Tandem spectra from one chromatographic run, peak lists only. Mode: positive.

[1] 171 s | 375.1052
# m/z | INTENSITY
116.073 | 21
174.061 | 7
177.104 | 12
192.032 | 13
210.039 | 9
216.072 | 7
231.151 | 8
253.131 | 66
291.066 | 9
292.067 | 7
310.136 | 11
329.099 | 9
331.108 | 100
332.112 | 14

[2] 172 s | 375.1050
# m/z | INTENSITY
91.030 | 14
116.072 | 91
117.077 | 10
120.081 | 10
192.039 | 13
213.989 | 11
231.122 | 11
237.047 | 10
239.082 | 10
253.134 | 97
254.130 | 29
291.064 | 10
329.118 | 10
331.107 | 100

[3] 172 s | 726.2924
# m/z | INTENSITY
160.044 | 18
174.058 | 19
217.066 | 6
253.131 | 17
263.121 | 9
309.128 | 51
310.133 | 4
331.110 | 19
353.116 | 100
354.119 | 24
355.120 | 8
374.173 | 11
375.098 | 41
376.102 | 7

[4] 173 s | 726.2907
# m/z | INTENSITY
160.045 | 22
174.062 | 20
253.133 | 14
263.121 | 6
309.125 | 33
310.132 | 6
331.107 | 10
335.111 | 4
353.118 | 100
354.121 | 19
355.114 | 6
374.165 | 4
375.100 | 32
376.097 | 5

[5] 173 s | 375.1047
# m/z | INTENSITY
116.074 | 58
117.074 | 10
120.081 | 7
174.061 | 7
199.081 | 18
231.119 | 15
253.089 | 7
253.131 | 69
254.145 | 11
255.056 | 8
259.107 | 8
287.108 | 11
331.108 | 100
332.111 | 32

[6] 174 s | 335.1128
# m/z | INTENSITY
101.062 | 22
116.078 | 19
147.091 | 14
160.044 | 21
175.083 | 17
176.080 | 19
185.065 | 28
203.085 | 18
217.063 | 100
218.073 | 14
220.044 | 60
289.095 | 32
290.114 | 27
317.097 | 20

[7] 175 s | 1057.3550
# m/z | INTENSITY
160.044 | 11
171.077 | 3
174.060 | 11
217.066 | 5
263.121 | 5
309.126 | 34
310.147 | 4
353.115 | 100
353.161 | 6
354.125 | 19
355.108 | 7
356.125 | 3
705.231 | 5
1036.959 | 3

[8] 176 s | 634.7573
# m/z | INTENSITY
110.057 | 44
176.088 | 39
228.112 | 29
309.128 | 95
310.133 | 32
353.114 | 100
489.042 | 39
502.594 | 31
505.207 | 34
555.235 | 28
596.252 | 35
598.247 | 44
619.218 | 34
632.692 | 31

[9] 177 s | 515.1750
# m/z | INTENSITY
107.998 | 11
160.038 | 52
176.075 | 19
194.086 | 18
217.063 | 32
321.128 | 17
335.101 | 55
338.118 | 14
339.131 | 18
354.113 | 12
423.509 | 11
497.154 | 32
498.154 | 11
515.169 | 100

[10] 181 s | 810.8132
# m/z | INTENSITY
158.081 | 41
160.043 | 27
186.085 | 27
263.152 | 38
292.102 | 27
353.120 | 32
466.696 | 25
597.245 | 54
598.243 | 26
625.744 | 90
626.233 | 92
626.749 | 26
634.748 | 100
635.235 | 23

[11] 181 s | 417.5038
# m/z | INTENSITY
154.044 | 26
160.045 | 100
176.075 | 21
204.112 | 17
217.074 | 23
220.049 | 28
221.123 | 22
231.135 | 38
263.143 | 24
264.145 | 17
351.157 | 21
355.064 | 26
365.166 | 18
371.655 | 44

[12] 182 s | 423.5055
# m/z | INTENSITY
158.083 | 37
160.044 | 93
162.032 | 27
179.108 | 20
199.075 | 23
204.100 | 22
217.066 | 35
229.095 | 32
246.118 | 38
263.144 | 100
302.115 | 22
311.894 | 19
330.123 | 20
418.168 | 37

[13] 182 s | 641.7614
# m/z | INTENSITY
114.032 | 26
140.071 | 30
160.042 | 39
174.065 | 33
186.093 | 28
263.149 | 78
309.129 | 32
347.157 | 23
353.118 | 100
354.121 | 30
438.202 | 59
546.219 | 27
625.737 | 62
626.262 | 23

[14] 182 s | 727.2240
# m/z | INTENSITY
160.046 | 10
216.061 | 6
253.132 | 31
268.050 | 6
309.124 | 6
331.108 | 30
332.104 | 6
353.118 | 13
354.118 | 11
355.118 | 6
375.099 | 100
376.099 | 14
377.097 | 7
708.205 | 6

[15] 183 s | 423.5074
# m/z | INTENSITY
91.054 | 33
114.041 | 23
160.043 | 100
161.051 | 24
176.091 | 20
186.089 | 66
204.105 | 26
205.097 | 18
217.065 | 50
221.125 | 45
228.109 | 27
246.118 | 26
263.147 | 83
302.127 | 22

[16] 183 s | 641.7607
# m/z | INTENSITY
160.043 | 78
219.071 | 52
257.131 | 60
309.133 | 95
338.006 | 56
352.146 | 56
353.108 | 81
365.176 | 52
463.111 | 55
546.728 | 80
597.239 | 55
625.735 | 100
626.243 | 69
627.251 | 94

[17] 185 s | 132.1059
# m/z | INTENSITY
86.098 | 45
132.103 | 100

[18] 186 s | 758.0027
# m/z | INTENSITY
147.078 | 49
153.108 | 58
245.077 | 53
251.104 | 45
306.174 | 36
399.770 | 47
429.220 | 44
516.234 | 37
645.298 | 100
671.848 | 38
731.007 | 78
731.334 | 63
731.654 | 53
732.347 | 45

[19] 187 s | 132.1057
# m/z | INTENSITY
86.097 | 47
100.946 | 2
113.963 | 11
132.103 | 100

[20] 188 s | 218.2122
# m/z | INTENSITY
181.123 | 20
218.214 | 100

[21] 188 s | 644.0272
# m/z | INTENSITY
228.152 | 81
252.093 | 69
273.093 | 65
301.018 | 71
302.128 | 63
310.128 | 65
367.891 | 80
393.984 | 79
414.305 | 91
509.184 | 100
522.731 | 73
597.332 | 65
599.931 | 65
642.257 | 62

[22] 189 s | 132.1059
# m/z | INTENSITY
86.097 | 51
126.967 | 11
132.104 | 100

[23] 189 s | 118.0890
# m/z | INTENSITY
118.089 | 100
118.508 | 3

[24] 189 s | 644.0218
# m/z | INTENSITY
176.094 | 100
217.097 | 49
246.124 | 76
286.123 | 49
298.122 | 53
344.666 | 68
474.254 | 55
509.288 | 56
587.812 | 55
595.820 | 52
597.226 | 67
599.004 | 64
626.247 | 54
642.284 | 58

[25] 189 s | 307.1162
# m/z | INTENSITY
97.068 | 31
112.967 | 40
115.081 | 41
127.044 | 26
128.051 | 28
160.039 | 28
189.070 | 100
217.970 | 26
218.897 | 35
249.107 | 30
249.975 | 37
267.051 | 33
279.148 | 34
289.025 | 26

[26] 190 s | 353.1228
# m/z | INTENSITY
101.063 | 7
116.073 | 6
128.053 | 8
143.066 | 5
160.044 | 53
172.047 | 7
174.059 | 43
177.102 | 12
235.079 | 5
261.024 | 29
263.121 | 21
309.127 | 100
310.133 | 15
335.109 | 10

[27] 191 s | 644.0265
# m/z | INTENSITY
122.062 | 58
246.118 | 70
263.149 | 74
268.139 | 47
356.166 | 63
439.236 | 69
555.987 | 63
598.232 | 51
625.748 | 76
626.236 | 100
637.981 | 92
641.919 | 52
642.218 | 58
642.259 | 53

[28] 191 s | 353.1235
# m/z | INTENSITY
115.024 | 9
128.053 | 10
160.044 | 100
174.058 | 47
176.049 | 11
261.021 | 27
263.130 | 11
273.085 | 14
309.125 | 83
309.218 | 10
310.132 | 12
336.093 | 10
351.189 | 15
353.122 | 61

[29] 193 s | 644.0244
# m/z | INTENSITY
159.112 | 54
160.041 | 89
176.093 | 61
245.140 | 59
246.111 | 66
422.873 | 60
439.221 | 71
459.702 | 69
489.038 | 57
493.943 | 59
576.729 | 76
625.730 | 61
636.699 | 80
641.754 | 100

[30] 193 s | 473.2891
# m/z | INTENSITY
84.084 | 19
102.096 | 21
123.116 | 22
151.114 | 18
176.094 | 14
204.096 | 21
212.105 | 25
245.036 | 18
294.143 | 29
314.213 | 23
335.111 | 22
364.056 | 19
456.963 | 15
473.293 | 100

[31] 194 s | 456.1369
# m/z | INTENSITY
115.965 | 17
122.062 | 14
160.043 | 100
217.063 | 14
245.957 | 17
252.088 | 20
297.089 | 15
298.099 | 21
335.111 | 15
368.232 | 18
372.983 | 14
444.835 | 13
454.096 | 15
456.132 | 13

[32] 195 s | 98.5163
# m/z | INTENSITY
79.020 | 63
80.644 | 10
88.026 | 100
88.524 | 52
89.525 | 91

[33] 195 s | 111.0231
# m/z | INTENSITY
87.011 | 83
88.025 | 48
92.946 | 28
97.027 | 15
99.018 | 100
100.012 | 45
107.010 | 58

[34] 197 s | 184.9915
# m/z | INTENSITY
114.957 | 96
115.965 | 28
125.056 | 25
126.077 | 35
127.030 | 33
140.996 | 85
143.093 | 22
144.043 | 28
156.104 | 22
161.973 | 100
166.097 | 23
167.025 | 25
175.079 | 41
180.982 | 27

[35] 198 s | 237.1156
# m/z | INTENSITY
117.091 | 43
133.977 | 54
158.986 | 59
177.088 | 100
195.978 | 51

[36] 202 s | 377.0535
# m/z | INTENSITY
115.964 | 49
206.106 | 37
257.270 | 16
273.087 | 100
315.108 | 32
343.289 | 55
351.829 | 36
362.300 | 20
364.209 | 56
365.293 | 12

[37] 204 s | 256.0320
# m/z | INTENSITY
139.998 | 50
149.992 | 48
158.999 | 54
183.021 | 52
185.093 | 43
195.099 | 46
210.118 | 47
214.947 | 48
215.023 | 51
231.089 | 65
233.908 | 44
234.023 | 64
244.023 | 66
245.020 | 100

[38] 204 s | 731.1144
# m/z | INTENSITY
102.054 | 6
110.069 | 5
253.134 | 7
261.033 | 8
337.206 | 6
355.067 | 30
357.064 | 5
377.042 | 100
378.054 | 25
501.928 | 7
510.955 | 6
645.987 | 5
671.961 | 6
728.820 | 5

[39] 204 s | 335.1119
# m/z | INTENSITY
114.000 | 73
128.051 | 100
145.989 | 13
174.059 | 83
176.093 | 50
191.053 | 57
191.977 | 67
234.059 | 51
237.077 | 42
245.088 | 47
269.015 | 76
287.996 | 33
289.093 | 64
333.263 | 58

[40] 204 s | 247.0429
# m/z | INTENSITY
181.054 | 50
193.123 | 38
205.197 | 14
206.027 | 8
207.027 | 46
215.021 | 72
218.130 | 68
224.021 | 53
231.075 | 38
231.143 | 40
233.034 | 100
243.074 | 55

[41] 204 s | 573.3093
# m/z | INTENSITY
86.094 | 14
150.061 | 14
176.119 | 17
202.107 | 63
269.961 | 20
358.050 | 14
363.033 | 16
372.222 | 21
378.146 | 16
384.030 | 14
439.215 | 14
528.873 | 18
552.912 | 16
573.306 | 100

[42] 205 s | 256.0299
# m/z | INTENSITY
92.954 | 37
93.958 | 42
95.074 | 35
109.099 | 45
135.117 | 52
148.964 | 37
174.018 | 100
180.020 | 54
183.102 | 39
208.090 | 52
228.898 | 43
233.013 | 92
239.237 | 52
245.084 | 60

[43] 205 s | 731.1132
# m/z | INTENSITY
164.069 | 8
187.102 | 7
261.021 | 11
355.063 | 14
356.070 | 9
357.068 | 8
377.046 | 100
378.044 | 30
379.040 | 10
383.087 | 8
395.051 | 9
611.379 | 13
692.609 | 9
724.770 | 7

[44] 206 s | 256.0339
# m/z | INTENSITY
100.957 | 55
116.974 | 88
131.971 | 52
139.999 | 57
148.967 | 64
175.024 | 53
179.013 | 77
181.061 | 63
185.022 | 58
190.023 | 52
225.024 | 52
227.079 | 60
244.021 | 52
245.026 | 100

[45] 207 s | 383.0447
# m/z | INTENSITY
190.043 | 29
204.092 | 33
213.069 | 30
245.086 | 47
261.033 | 45
273.091 | 30
273.102 | 33
274.101 | 48
333.044 | 28
355.068 | 100
365.075 | 33
374.051 | 52
374.260 | 34
380.100 | 31

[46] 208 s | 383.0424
# m/z | INTENSITY
141.101 | 35
207.101 | 33
226.083 | 34
237.105 | 36
256.090 | 35
261.026 | 93
272.076 | 46
273.091 | 56
275.103 | 33
282.979 | 38
290.043 | 50
348.044 | 39
355.057 | 100
383.039 | 90

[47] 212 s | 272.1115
# m/z | INTENSITY
111.080 | 51
127.077 | 39
142.935 | 29
157.123 | 66
164.959 | 67
197.140 | 58
248.022 | 45
253.065 | 59
254.095 | 100
255.205 | 58
256.081 | 58
257.146 | 51
270.103 | 45

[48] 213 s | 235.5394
# m/z | INTENSITY
119.918 | 70
191.027 | 48
192.872 | 21
197.008 | 38
197.066 | 23
202.077 | 27
206.014 | 38
215.036 | 33
224.024 | 100
233.031 | 66
234.028 | 36

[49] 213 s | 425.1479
# m/z | INTENSITY
160.045 | 100
162.041 | 31
171.062 | 19
176.088 | 28
189.070 | 30
243.087 | 30
273.090 | 41
277.050 | 24
291.046 | 31
322.175 | 27
328.019 | 20
335.101 | 19
345.236 | 21
383.031 | 23

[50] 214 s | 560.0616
# m/z | INTENSITY
202.084 | 11
202.111 | 8
242.071 | 17
255.090 | 11
261.028 | 39
262.017 | 11
273.105 | 21
302.998 | 8
333.175 | 10
355.072 | 100
355.263 | 9
356.073 | 33
363.981 | 8
378.030 | 11

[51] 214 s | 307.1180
# m/z | INTENSITY
91.055 | 72
112.019 | 20
126.036 | 15
143.069 | 33
171.060 | 41
172.041 | 100
189.065 | 53
190.080 | 23
261.101 | 22
264.118 | 20
282.908 | 17
289.096 | 14
291.115 | 17
307.114 | 77

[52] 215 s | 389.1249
# m/z | INTENSITY
102.052 | 12
153.073 | 14
197.066 | 12
198.058 | 15
209.098 | 10
210.055 | 15
239.110 | 13
257.091 | 17
261.020 | 60
272.076 | 11
311.139 | 100
312.140 | 30
378.014 | 10
383.040 | 15

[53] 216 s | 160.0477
# m/z | INTENSITY
113.968 | 1
114.038 | 46
114.090 | 5
114.851 | 5
142.040 | 8
160.044 | 100

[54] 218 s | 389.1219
# m/z | INTENSITY
115.959 | 8
123.115 | 14
152.112 | 8
235.135 | 11
261.036 | 11
273.098 | 13
311.146 | 49
312.152 | 19
355.074 | 12
371.306 | 10
377.069 | 10
379.033 | 10
387.223 | 11
389.117 | 100

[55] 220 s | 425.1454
# m/z | INTENSITY
152.040 | 26
160.044 | 100
175.067 | 29
176.075 | 35
176.101 | 26
192.044 | 25
202.108 | 24
224.984 | 25
277.049 | 31
301.161 | 26
317.092 | 26
355.052 | 41
379.079 | 36
425.146 | 24

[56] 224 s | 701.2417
# m/z | INTENSITY
90.055 | 4
160.042 | 29
161.047 | 3
162.042 | 4
176.068 | 9
200.034 | 3
208.097 | 7
217.065 | 14
220.044 | 8
335.105 | 24
337.105 | 3
367.133 | 100
368.133 | 13
369.131 | 11

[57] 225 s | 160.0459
# m/z | INTENSITY
114.042 | 29
117.957 | 11
119.955 | 7
140.966 | 4
153.961 | 13
160.046 | 100

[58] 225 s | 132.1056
# m/z | INTENSITY
86.098 | 65
113.970 | 11
128.928 | 10
132.103 | 100

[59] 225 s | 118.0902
# m/z | INTENSITY
90.508 | 13
118.087 | 100

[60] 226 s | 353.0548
# m/z | INTENSITY
97.034 | 21
160.041 | 36
174.057 | 31
176.073 | 40
243.080 | 32
261.012 | 26
271.073 | 100
272.077 | 47
273.093 | 60
287.077 | 42
287.097 | 24
288.923 | 20
334.365 | 30
335.109 | 36

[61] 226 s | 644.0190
# m/z | INTENSITY
104.054 | 33
202.021 | 54
278.058 | 35
349.333 | 40
398.288 | 42
398.340 | 56
430.298 | 42
435.019 | 35
545.638 | 35
557.083 | 39
582.255 | 29
623.190 | 31
633.600 | 30
644.025 | 100

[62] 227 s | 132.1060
# m/z | INTENSITY
86.097 | 39
87.108 | 12
89.006 | 10
91.005 | 10
97.009 | 7
100.018 | 9
100.956 | 7
109.022 | 19
111.021 | 14
112.949 | 7
113.963 | 16
115.961 | 5
119.958 | 6
132.104 | 100

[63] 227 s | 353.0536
# m/z | INTENSITY
113.036 | 20
136.076 | 14
176.070 | 16
181.063 | 15
203.112 | 15
220.041 | 16
235.131 | 16
257.097 | 17
265.140 | 14
271.078 | 100
273.181 | 14
297.098 | 13
309.131 | 23
316.084 | 13

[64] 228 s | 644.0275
# m/z | INTENSITY
212.150 | 86
285.196 | 100
285.755 | 50
399.209 | 36
424.803 | 52
428.773 | 62
471.250 | 75
510.949 | 72
524.792 | 54
534.817 | 39
547.758 | 17
560.819 | 53

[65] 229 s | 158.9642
# m/z | INTENSITY
96.976 | 100
114.037 | 92
132.110 | 54
158.968 | 30

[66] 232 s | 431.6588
# m/z | INTENSITY
97.053 | 27
115.040 | 33
126.059 | 27
140.070 | 51
160.044 | 100
176.072 | 33
179.093 | 24
184.132 | 25
217.065 | 28
257.128 | 27
316.149 | 22
335.117 | 43
335.170 | 29
412.891 | 26

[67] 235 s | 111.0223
# m/z | INTENSITY
88.009 | 44
88.026 | 47
89.027 | 23
98.006 | 47
100.031 | 37
106.019 | 100
106.993 | 30
111.025 | 46

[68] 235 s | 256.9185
# m/z | INTENSITY
133.974 | 27
139.113 | 25
179.111 | 10
215.832 | 38
217.854 | 36
233.900 | 100
234.004 | 5
237.181 | 27
255.163 | 36

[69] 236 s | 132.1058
# m/z | INTENSITY
85.050 | 15
86.101 | 55
99.941 | 2
104.929 | 2
107.012 | 14
109.016 | 10
111.022 | 14
132.104 | 100

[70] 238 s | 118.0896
# m/z | INTENSITY
94.942 | 14
100.113 | 12
113.968 | 10
118.089 | 100

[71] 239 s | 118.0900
# m/z | INTENSITY
82.017 | 72
115.960 | 100

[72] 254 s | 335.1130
# m/z | INTENSITY
109.070 | 38
114.035 | 25
116.071 | 29
117.077 | 5
149.025 | 22
172.063 | 15
203.080 | 21
217.073 | 100
221.055 | 22
274.095 | 18
312.853 | 23
317.088 | 40
317.852 | 31

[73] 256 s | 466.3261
# m/z | INTENSITY
157.105 | 38
191.035 | 23
214.926 | 40
227.025 | 34
281.221 | 26
293.222 | 32
337.247 | 40
338.257 | 30
367.149 | 34
412.288 | 90
413.288 | 100
430.310 | 95
448.313 | 55
449.325 | 31

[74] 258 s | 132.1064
# m/z | INTENSITY
86.096 | 100
113.964 | 43

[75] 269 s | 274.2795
# m/z | INTENSITY
88.078 | 22
102.091 | 12
106.080 | 25
167.045 | 13
205.060 | 18
217.859 | 29
230.252 | 23
231.082 | 18
256.255 | 100
257.255 | 34
260.950 | 16

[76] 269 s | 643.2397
# m/z | INTENSITY
86.101 | 39
101.076 | 20
157.132 | 16
160.039 | 17
175.066 | 28
194.127 | 20
233.110 | 27
239.146 | 20
309.128 | 100
310.123 | 31
340.184 | 20
379.126 | 16
421.727 | 23
486.186 | 30

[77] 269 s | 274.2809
# m/z | INTENSITY
213.069 | 37
223.048 | 45
224.072 | 34
226.072 | 46
230.243 | 40
242.074 | 35
245.061 | 50
245.094 | 35
255.085 | 100
256.090 | 75
256.255 | 68
257.260 | 53
271.075 | 50
272.084 | 68

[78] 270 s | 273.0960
# m/z | INTENSITY
202.080 | 1
211.167 | 1
215.091 | 1
227.090 | 1
228.090 | 1
231.091 | 2
242.070 | 2
244.087 | 1
245.095 | 1
255.082 | 2
256.081 | 1
258.066 | 2
271.082 | 2
273.092 | 100

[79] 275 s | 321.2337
# m/z | INTENSITY
133.085 | 7
171.139 | 100
172.141 | 25
172.985 | 9
173.883 | 9
194.937 | 5
249.050 | 4
261.048 | 11
286.796 | 5

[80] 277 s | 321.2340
# m/z | INTENSITY
171.117 | 18
171.140 | 100
193.091 | 17
227.149 | 12
236.845 | 11
276.024 | 14
294.963 | 21

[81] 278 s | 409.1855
# m/z | INTENSITY
114.041 | 23
145.053 | 22
160.049 | 33
202.110 | 30
203.079 | 23
217.069 | 100
221.046 | 28
251.149 | 27
274.119 | 47
289.101 | 21
308.106 | 36
335.099 | 36
391.894 | 27
407.126 | 42

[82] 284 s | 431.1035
# m/z | INTENSITY
180.052 | 8
181.067 | 28
213.038 | 10
226.077 | 15
245.098 | 12
255.080 | 15
256.087 | 11
257.099 | 44
258.095 | 9
273.092 | 83
274.100 | 100
275.098 | 19
291.052 | 8
414.310 | 10

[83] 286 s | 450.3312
# m/z | INTENSITY
90.978 | 9
161.093 | 11
161.134 | 9
163.115 | 20
187.148 | 11
198.113 | 8
236.134 | 9
261.003 | 10
332.228 | 9
339.266 | 11
414.302 | 100
415.302 | 62
432.312 | 66
433.319 | 18

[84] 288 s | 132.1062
# m/z | INTENSITY
86.099 | 13
100.957 | 13
111.021 | 25
113.968 | 11
132.103 | 100

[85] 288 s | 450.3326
# m/z | INTENSITY
76.039 | 10
175.151 | 12
187.140 | 10
203.168 | 18
229.151 | 14
243.177 | 14
244.210 | 17
321.262 | 15
339.287 | 12
414.300 | 100
415.305 | 25
432.304 | 28
433.325 | 27
436.438 | 10

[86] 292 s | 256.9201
# m/z | INTENSITY
115.962 | 100
117.966 | 46
169.140 | 39
197.106 | 58
212.876 | 28
213.897 | 43
214.919 | 30
215.891 | 31
227.866 | 27
230.894 | 30
233.893 | 44
237.895 | 29
243.905 | 21
251.918 | 55

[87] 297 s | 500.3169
# m/z | INTENSITY
185.138 | 14
201.170 | 18
205.020 | 14
211.150 | 11
230.168 | 13
255.211 | 14
311.234 | 17
314.141 | 12
340.271 | 22
382.182 | 14
435.767 | 12
464.282 | 100
465.280 | 24
482.289 | 20

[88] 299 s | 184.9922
# m/z | INTENSITY
114.958 | 20
120.943 | 22
130.954 | 29
132.968 | 57
133.976 | 27
142.988 | 16
143.956 | 39
156.985 | 27
161.097 | 23
161.971 | 100
163.964 | 19
168.106 | 4
178.990 | 20
179.983 | 38

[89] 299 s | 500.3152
# m/z | INTENSITY
160.090 | 12
187.156 | 16
209.069 | 15
257.236 | 11
277.154 | 11
283.211 | 12
321.274 | 13
321.353 | 10
339.277 | 22
342.184 | 14
459.098 | 11
464.281 | 100
465.274 | 29
466.277 | 12

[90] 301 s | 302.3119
# m/z | INTENSITY
106.086 | 100
163.078 | 87
235.900 | 100
245.870 | 63
249.028 | 74
258.145 | 68
282.278 | 57
285.300 | 74

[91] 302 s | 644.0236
# m/z | INTENSITY
147.120 | 99
209.868 | 12
266.026 | 83
331.852 | 41
407.026 | 88
524.720 | 100
545.682 | 66
557.703 | 51
558.167 | 62
571.483 | 21
622.722 | 64

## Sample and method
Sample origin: Homo sapiens
MS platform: maXis
Preparation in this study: Extraction followed a lab SOP for saliva extraction; LC-MS/MS on a maXis instrument.
Study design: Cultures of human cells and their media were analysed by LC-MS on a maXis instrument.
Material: cell culture
Method: maXis
Dataset: Human cell cultures
Accession: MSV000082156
